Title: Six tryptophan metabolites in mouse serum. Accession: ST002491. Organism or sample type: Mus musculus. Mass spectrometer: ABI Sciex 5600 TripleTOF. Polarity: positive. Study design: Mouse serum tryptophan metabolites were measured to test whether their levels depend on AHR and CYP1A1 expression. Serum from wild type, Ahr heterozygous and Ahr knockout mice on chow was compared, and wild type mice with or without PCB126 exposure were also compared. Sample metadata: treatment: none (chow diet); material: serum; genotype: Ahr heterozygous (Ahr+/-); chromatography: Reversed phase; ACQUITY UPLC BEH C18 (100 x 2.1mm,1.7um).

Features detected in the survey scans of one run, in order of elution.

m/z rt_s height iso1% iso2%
126.9613 798 5.0e2 - -
661.3085 798 4.8e2 - -
329.2310 798 4.1e2 - -
217.1052 798 2.4e2 - -
249.1848 800 6.8e2 - -
517.8450 800 6.7e2 - -
98.9608 800 3.5e2 - -
365.2302 800 2.3e2 - -
351.2136 803 3.9e2 - -
494.3596 803 3.5e2 - -
562.3668 803 3.2e2 - -
784.5819 806 9.0e2 - -
802.5377 806 7.9e2 - -
507.3624 806 6.6e2 - -
837.6682 806 6.1e2 - -
487.3194 806 4.6e2 - -
731.5908 806 4.1e2 - -
445.3675 808 1.0e3 - -
753.4922 808 9.6e2 - -
792.5634 808 8.8e2 - -
436.3045 808 7.5e2 - -
615.3802 808 7.2e2 - -
634.9157 808 6.4e2 - -
764.6057 808 5.9e2 - -
751.5731 808 5.8e2 - -
339.1847 808 4.7e2 - -
385.8346 808 4.6e2 - -
84.9939 808 4.3e2 - -
342.2777 808 3.9e2 - -
822.5942 811 1.0e3 - -
740.4342 811 7.7e2 - -
590.8914 811 6.6e2 - -
816.6906 811 6.3e2 - -
812.5446 811 6.1e2 - -
566.4547 811 5.2e2 - -
293.2094 811 5.1e2 - -
356.2943 813 1.0e3 43 -
804.5517 813 9.3e2 - -
778.5297 813 8.4e2 - -
426.3166 813 8.2e2 - -
